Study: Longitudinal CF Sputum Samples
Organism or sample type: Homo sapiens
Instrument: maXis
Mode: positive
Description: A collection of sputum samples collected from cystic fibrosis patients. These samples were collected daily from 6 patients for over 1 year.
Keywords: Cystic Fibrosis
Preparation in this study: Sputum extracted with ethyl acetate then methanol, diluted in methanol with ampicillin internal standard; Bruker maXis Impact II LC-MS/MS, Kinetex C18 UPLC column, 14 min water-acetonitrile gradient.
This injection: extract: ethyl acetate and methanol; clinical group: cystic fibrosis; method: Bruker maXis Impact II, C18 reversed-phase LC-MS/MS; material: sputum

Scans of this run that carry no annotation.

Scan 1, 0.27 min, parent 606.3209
80.9127	7
82.9100	7
138.8475	22
140.8443	28
164.8605	13
196.7834	51
198.7800	30
200.7728	17
222.7961	6
244.7718	12
254.7189	67
256.7138	100
258.7101	42
280.7296	17
302.7072	34
304.6998	9
338.6667	14
430.5143	6

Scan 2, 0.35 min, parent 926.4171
922.0087	100
923.0129	52
924.0185	16

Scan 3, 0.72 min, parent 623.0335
540.0066	69
558.0197	31
623.0270	100

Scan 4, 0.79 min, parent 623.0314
477.9918	46
540.0027	89
558.0175	30
623.0302	100

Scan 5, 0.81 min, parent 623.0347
252.9179	21
455.9834	30
476.0057	31
477.9925	28
540.0049	100
623.0321	93

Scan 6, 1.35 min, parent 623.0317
140.0092	19
256.9551	15
258.9770	13
270.9247	20
273.0585	13
309.9496	17
353.9439	15
393.9599	16
426.7757	13
429.0879	14
435.9879	22
455.9903	14
477.9841	30
532.7694	14
540.0117	100
558.0186	35
602.1955	13
623.0307	95

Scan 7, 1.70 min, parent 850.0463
335.2223	6
348.9416	5
378.8762	5
474.7285	5
506.7533	7
551.9177	9
556.9445	6
580.7983	6
601.3563	8
622.0160	5
629.7347	5
635.7039	6
807.9390	12
808.0044	100
808.9952	11

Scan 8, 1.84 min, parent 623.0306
213.2361	16
254.9257	18
393.9630	15
400.8340	13
415.9798	13
430.7908	15
455.9955	40
475.9887	14
477.9812	24
478.9792	16
488.8437	16
532.7456	15
538.8402	13
540.0017	79
542.0222	14
558.0092	58
560.0113	13
623.0327	100

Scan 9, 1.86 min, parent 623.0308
103.0050	25
226.0502	24
245.9359	25
252.9291	25
290.9470	20
331.9535	21
340.9208	20
352.9436	21
353.9508	23
373.9961	21
393.9713	49
415.9636	24
448.7615	26
477.9854	30
540.0098	100
540.0963	37
558.0215	43
623.0330	93

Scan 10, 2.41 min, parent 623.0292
204.9658	25
230.8623	18
248.9153	16
296.8822	20
330.8580	14
333.9442	13
351.9550	26
353.1060	15
362.8675	25
406.8548	13
434.8537	17
435.1685	14
478.0025	17
522.1120	18
540.0069	92
558.0129	23
623.0362	100

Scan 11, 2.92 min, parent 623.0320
153.0705	18
244.9265	19
312.8419	15
338.1744	16
350.8930	22
351.9715	26
393.9720	17
398.8373	26
429.7579	21
431.1420	23
442.7721	20
448.7664	19
477.9994	29
498.9681	15
514.7545	21
540.0100	73
550.9233	19
623.0262	100

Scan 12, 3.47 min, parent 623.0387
125.9919	31
204.9780	23
291.9378	24
300.8526	27
314.0650	27
315.9352	24
331.0038	38
338.8652	29
348.8186	23
370.9996	24
413.9668	24
448.8675	32
458.0229	31
464.7094	30
475.9954	32
489.8275	30
540.0120	100
558.0188	25

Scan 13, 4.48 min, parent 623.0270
97.0293	33
157.0461	26
266.1850	23
290.6893	53
391.9794	40
392.0086	25
434.8997	24
435.0054	24
461.4746	33
464.7574	25
475.9998	42
484.8582	24
498.0129	34
540.0065	40
541.0313	31
551.3286	23
558.1672	29
623.0225	100

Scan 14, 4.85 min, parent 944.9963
157.0867	69
197.0775	86
275.0983	83
481.1224	100
493.3477	77
506.8578	85
572.8844	51
575.2513	50
605.9534	49
619.9958	66
658.7666	61
691.4239	49
734.8854	59
782.6746	52
808.6325	62
812.2078	50
894.4814	69

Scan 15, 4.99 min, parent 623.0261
115.0392	33
200.8842	29
201.9040	22
215.0408	22
249.1625	24
286.8253	22
290.9197	28
352.0130	23
352.8326	25
352.9326	26
408.1463	29
455.9850	42
477.9992	52
524.9410	24
540.0014	100
540.1471	26
558.0071	32
623.0263	73

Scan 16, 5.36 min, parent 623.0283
120.0816	19
136.0764	23
188.1040	20
279.9019	27
289.9326	28
293.1091	27
308.9315	23
314.8223	24
320.9338	26
333.1175	22
347.0425	27
352.9584	20
406.8757	26
432.0933	20
455.9542	19
511.6654	20
540.0017	100
615.7145	24

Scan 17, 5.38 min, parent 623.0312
169.0936	32
171.0723	30
172.0738	39
282.9293	52
306.8833	35
307.9335	42
349.9624	50
399.9759	34
400.8102	33
413.9663	42
436.7232	34
472.9071	40
477.9819	42
533.7519	35
540.0002	100
558.0377	34
559.0505	44
623.0353	93

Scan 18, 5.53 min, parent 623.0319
86.0959	19
237.1047	26
246.9039	14
287.9461	13
322.8576	13
350.9143	18
363.9707	16
364.7224	13
380.7503	16
413.9819	16
415.9785	16
416.9721	15
455.9758	13
475.9953	29
477.9853	47
540.0108	43
558.0212	13
623.0308	100

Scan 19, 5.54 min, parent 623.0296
125.9863	47
203.9653	34
290.9275	34
337.1134	33
353.9500	48
380.9905	33
400.2219	38
413.9706	77
471.1938	48
475.9872	100
528.8196	32
540.0211	77
540.9933	35
542.9220	41
544.0042	31
558.0128	45
582.8417	34
623.0324	100

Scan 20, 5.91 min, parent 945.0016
171.0996	41
173.0751	21
285.1024	30
317.8867	25
391.2035	36
439.2447	24
515.3576	21
572.1547	20
617.9247	34
635.9236	22
666.5480	25
718.8242	20
750.6796	23
760.4734	24
812.5479	20
891.0066	20
942.5471	27
944.9991	100

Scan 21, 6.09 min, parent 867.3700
416.2079	3
437.1935	4
438.1964	4
453.1661	100
454.1641	23
455.1624	12
680.4277	4

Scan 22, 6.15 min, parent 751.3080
147.1088	3
184.0775	6
185.0736	3
305.9677	4
337.1075	7
337.2341	3
361.2748	17
392.2867	8
406.8511	3
437.1930	100
438.1945	21
453.1565	4
464.8222	4
591.6053	4
606.6225	3
647.2386	3
697.3762	4
713.9620	3

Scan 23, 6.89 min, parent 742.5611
124.9976	9
181.1600	3
184.0722	100
204.0810	4
265.2557	6
267.1543	4
279.1230	4
286.9896	4
382.8697	4
396.2139	6
425.1730	4
433.1429	4
487.0324	3
603.5280	4
605.5591	12
618.9461	3
683.4908	6
736.4163	4

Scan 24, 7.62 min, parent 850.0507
81.0672	8
138.0570	10
184.0728	100
239.0976	9
367.1959	10
478.3551	9
504.3432	9
568.2312	9
603.5480	8
674.3033	8
675.5331	8
713.6344	8
721.4650	13
782.5709	13
808.0061	26
808.9911	14
846.4409	8
847.6263	8

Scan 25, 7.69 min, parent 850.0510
140.0674	11
184.0719	100
283.0186	7
366.1603	10
443.2530	10
463.2258	8
476.1721	7
498.2201	9
504.3455	13
539.1668	7
589.5500	9
591.5335	7
592.5786	7
605.5515	8
606.5347	8
662.6179	7
808.0029	25
809.0008	12

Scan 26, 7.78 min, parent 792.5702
111.1149	4
184.0719	38
265.2490	4
339.2890	6
341.3056	4
352.2814	3
603.5271	7
604.5378	5
605.5486	100
606.5515	48
607.5589	8
653.5540	3
733.5092	4

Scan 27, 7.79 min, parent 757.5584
184.0721	100
185.0753	5

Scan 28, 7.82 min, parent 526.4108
81.0693	6
140.0688	6
184.0713	17
207.1343	6
255.1580	6
255.2287	29
267.2476	5
271.8933	5
279.1272	5
309.1361	5
312.2890	100
313.2921	17
397.1236	6
441.8370	5
478.3247	9
504.3615	6
505.3332	5
526.4150	12

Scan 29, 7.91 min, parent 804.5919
146.9795	17
184.0715	100
185.0752	31
186.0748	8
274.0961	6
339.2807	12
361.2652	9
478.3423	9
526.3159	9
603.5179	6
605.5395	10
619.5723	6
623.5042	7
625.5153	8
749.5065	11
768.5100	9
785.6088	6
802.5742	11

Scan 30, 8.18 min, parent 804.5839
81.0853	4
124.9979	6
146.9799	13
184.0723	100
184.1079	4
185.0791	6
219.1162	4
361.2710	7
602.5100	4
603.5329	8
605.5457	4
606.5543	4
623.4977	12
624.5073	8
625.5106	4
747.4844	9
749.5079	5
760.5249	4

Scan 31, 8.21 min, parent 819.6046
86.0935	6
109.1099	5
124.9974	7
146.9823	5
184.0733	100
185.0730	7
186.0750	4
264.2667	4
265.1436	4
605.5477	5
631.5587	11
632.5652	7
633.5983	5
759.5196	8
761.5360	4
763.5474	4
816.5246	4
819.6126	5

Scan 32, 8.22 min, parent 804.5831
184.0724	100
185.0862	9
361.2699	7
385.2696	6
387.2850	8
418.3158	5
461.2998	6
605.5334	9
606.5540	8
619.5291	6
623.5098	7
624.4976	8
625.5162	5
747.4960	9
748.5317	7
749.5129	10
801.6588	7
802.6650	10

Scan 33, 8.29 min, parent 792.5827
184.0729	61
185.0751	3
265.2503	5
341.3042	4
352.2816	5
603.5356	4
604.5338	3
605.5494	100
606.5509	37
607.5539	10
653.5474	4
735.5431	4

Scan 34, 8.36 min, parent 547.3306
109.0951	4
137.0953	5
236.2373	6
263.0453	8
281.0527	5
314.1521	4
319.1091	24
320.1142	10
363.2889	6
375.1719	100
376.1740	33
393.1818	5
431.2310	39
433.2402	5
434.2372	7
454.9297	4
509.2701	8
509.3247	7

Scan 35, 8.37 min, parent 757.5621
184.0723	100
185.0770	3

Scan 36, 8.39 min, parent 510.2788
81.0690	14
138.0503	10
168.9812	12
205.1920	9
206.9998	9
337.1752	10
371.1745	7
397.1424	10
424.2237	10
453.2141	32
454.2225	12
510.2787	100

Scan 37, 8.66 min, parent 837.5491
97.1242	6
146.9843	6
184.0711	100
185.0724	10
187.1053	7
363.2914	10
385.2733	7
389.3205	9
392.2968	6
463.2194	7
576.5031	7
577.5053	14
651.5444	11
653.5556	10
655.5704	7
721.5907	7
782.5619	7
835.6640	12

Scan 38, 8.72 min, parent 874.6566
95.0843	5
125.0331	5
146.9821	4
177.1041	5
184.0735	100
185.0795	5
186.0766	6
322.0169	6
571.4895	4
601.5117	5
614.5464	10
674.6254	6
760.5847	5
780.5469	6
809.5957	5
817.6064	4
872.5543	6
874.6588	6

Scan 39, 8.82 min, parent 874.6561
135.0827	10
151.1172	7
184.0715	100
184.1355	7
253.2889	6
268.0025	8
305.9810	11
315.0093	6
502.9986	6
504.3598	7
523.1519	6
562.2669	6
574.4902	7
647.3947	6
691.5860	8
709.5258	7
816.6403	6
817.5896	7

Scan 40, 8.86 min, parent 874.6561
139.0289	7
146.9785	11
164.9897	8
184.0725	100
204.8928	7
307.2994	6
324.9992	7
329.3066	8
512.2158	7
605.5561	7
654.5404	7
669.6168	7
808.5783	9
814.6006	7
817.6029	8
819.6174	12
871.7095	7
872.6492	9

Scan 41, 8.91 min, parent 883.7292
95.0875	7
131.0849	7
146.9806	7
184.0728	100
185.0737	15
283.0159	7
305.9781	30
603.5435	6
604.5529	9
605.5406	8
625.5054	11
627.5349	10
700.4410	6
821.6324	7
871.4756	6
880.6996	13
881.6946	11
883.7278	10

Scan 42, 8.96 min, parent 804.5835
124.9995	4
146.9789	5
184.0716	100
185.0781	13
186.0734	4
385.2768	4
603.5245	5
605.5495	4
623.5045	16
624.4948	3
625.5060	7
747.4847	14
747.5300	5
748.4901	3
749.5197	8
800.6400	4
801.6530	6
802.6691	7

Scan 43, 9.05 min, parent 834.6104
86.0953	7
146.9792	9
184.0722	100
185.0736	13
207.9956	12
262.0618	6
276.9923	7
361.2675	14
478.3267	7
649.5168	8
652.6015	10
653.5829	7
773.5237	9
774.5851	6
775.5421	6
780.5679	7
832.5908	9
832.7029	8

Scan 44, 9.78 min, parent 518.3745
135.0782	5
305.1255	12
358.2833	5
361.1929	100
361.2484	7
362.1964	21
417.2574	40
418.2669	9
473.3179	11
474.3107	9
516.3872	5

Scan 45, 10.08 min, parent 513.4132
135.1148	6
186.9724	8
237.1046	7
267.1234	12
409.1852	6
482.2419	6
488.9839	6
509.3151	5
511.3192	8
513.4120	100

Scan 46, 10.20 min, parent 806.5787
146.9806	11
184.0733	100
185.0728	4
207.9957	5
603.5302	14
621.5425	3
623.5090	5
625.5140	26
626.5200	4
627.5285	4
747.4836	4
749.5078	23
750.5027	7
751.5167	6
802.6578	4

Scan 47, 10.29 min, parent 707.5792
184.0719	100
185.0733	7
186.0865	4
209.0770	5
339.2884	9
340.2962	15
342.3056	3
563.5355	22
564.5340	9

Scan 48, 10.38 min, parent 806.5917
135.1152	3
146.9808	15
164.9885	4
184.0722	100
337.2730	8
361.2704	7
465.2379	5
603.5356	10
604.5377	7
623.4991	8
625.5149	23
626.5132	8
627.5347	10
747.4963	7
749.5084	28
750.5092	20
751.5005	6
751.5344	6

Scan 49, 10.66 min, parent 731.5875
184.0730	100
185.0744	4
337.2745	11
338.2793	5
339.2890	16
587.5380	3
589.5569	3

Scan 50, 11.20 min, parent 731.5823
184.0720	100
185.0736	4
337.2727	12
338.2725	9
339.2852	18
340.2918	8
392.2883	8
589.5437	4

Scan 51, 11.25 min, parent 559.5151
135.0823	10
137.0565	11
196.0897	6
209.0742	6
223.0404	7
223.1255	7
224.1496	6
253.1375	6
269.2493	6
273.1426	5
282.2782	6
293.2065	6
481.3644	6
541.0123	7
557.2952	9
557.4965	8
559.5168	100

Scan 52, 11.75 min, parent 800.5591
143.0096	4
148.9831	5
164.0101	6
184.0729	100
185.0761	18
195.0014	11
196.0088	5
459.2518	6
460.2325	5
531.3721	5
627.5305	5
744.5851	5
794.5891	6
796.6223	5
797.5229	6
797.6124	5
798.5389	10
800.5616	14

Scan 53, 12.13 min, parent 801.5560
155.0087	8
162.9553	8
164.0039	15
181.1596	7
184.0739	100
185.0739	12
407.4795	11
460.2438	7
461.2732	9
489.2361	7
661.5407	9
757.5093	16
758.5026	15
759.5238	8
776.5620	8
797.5340	12
798.5372	8
799.5334	11

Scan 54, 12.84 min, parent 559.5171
87.0795	9
160.0301	6
181.0853	10
209.0830	8
223.0632	7
276.1621	6
293.1626	4
329.2206	7
413.2554	5
515.3825	5
557.5246	7
559.5137	100

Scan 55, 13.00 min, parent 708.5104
184.0779	7
201.1187	8
403.2036	7
439.2137	7
495.2664	68
496.2672	16
497.2716	8
551.3322	78
551.3937	7
552.3234	20
553.3295	12
607.3901	100
608.3929	24
663.4529	86
664.4507	28
665.4553	11
666.4632	7
705.4667	6

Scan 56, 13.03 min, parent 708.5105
173.0873	3
184.0782	4
194.0880	3
439.2080	7
440.2021	4
495.2653	48
496.2752	19
497.2740	3
551.3288	72
552.3278	14
553.3295	5
607.3928	100
608.3937	39
609.3907	5
609.4266	5
663.4512	94
664.4559	39
665.4492	9

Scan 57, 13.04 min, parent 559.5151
123.0382	8
139.0432	9
179.1041	5
195.0959	7
232.1044	5
283.1162	11
329.1326	5
557.1492	6
559.5140	100

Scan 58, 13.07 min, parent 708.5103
439.2032	6
495.2655	76
496.2661	20
497.2695	4
551.3282	100
552.3304	32
553.3365	6
607.3894	87
608.3931	33
609.3997	6
663.4533	59
664.4577	24
665.4587	7

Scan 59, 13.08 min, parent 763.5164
101.0695	23
102.0722	3
146.9817	4
184.0728	100
185.0755	11
707.4992	4
760.5799	9
761.5851	7

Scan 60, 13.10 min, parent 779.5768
86.0959	10
122.0931	12
146.9807	100
184.0718	20
337.2744	13
385.2744	12
387.2879	13
388.2885	9
526.3185	10
577.5157	32
599.4984	96
600.5035	36
663.4412	14
723.4929	87
724.5121	21
732.5017	12
776.5466	15
777.5444	12

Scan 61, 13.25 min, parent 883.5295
109.0990	5
184.0721	39
218.1382	7
283.0191	100
324.9993	6
339.2966	8
599.4909	5
601.5250	6
603.5340	17
604.5372	8
605.5525	11
626.5104	6
627.5461	13
821.6343	5
831.0098	7
880.5091	10
881.4915	5
883.5325	22

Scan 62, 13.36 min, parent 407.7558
125.0004	21
134.1081	16
184.0690	14
213.9589	21
255.9982	15
313.1223	18
313.1972	21
327.1605	13
331.2111	20
335.1626	23
337.1848	19
339.2232	22
340.2274	14
347.1894	39
353.1751	27
355.1895	100
356.1907	52
357.2291	14

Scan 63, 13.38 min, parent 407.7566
86.0941	11
104.1029	16
163.0117	16
172.9464	12
184.0722	20
256.0070	13
264.2651	13
283.1061	18
313.2004	24
319.7983	11
321.2166	11
335.1605	30
337.1855	14
339.2318	12
347.1872	40
353.1791	37
355.1908	100
356.2119	13

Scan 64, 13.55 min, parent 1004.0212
137.1362	6
167.9561	6
209.9684	6
214.9104	8
370.8590	7
400.1933	7
468.7553	12
514.1846	7
800.5725	7
823.2929	7
855.4823	6
876.7495	8
940.3220	6
943.9917	100
944.9855	7
961.2590	7
983.4311	8
994.2753	11

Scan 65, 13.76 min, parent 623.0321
103.0039	24
168.0023	24
199.9164	28
289.1319	21
309.9608	25
328.0223	36
333.9475	34
355.8731	26
360.9670	30
375.0125	23
439.8557	25
451.7511	25
455.9889	72
473.4371	28
477.9923	56
493.9938	27
540.0156	100
562.7888	22

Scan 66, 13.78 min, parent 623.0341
186.9589	30
233.0021	28
248.9840	25
268.1405	24
320.7949	30
358.8786	26
393.9740	33
396.9731	25
414.7878	32
416.9580	37
433.8342	23
442.8500	34
457.1655	25
478.0123	28
483.0026	26
489.0968	27
540.0016	100
619.9230	25
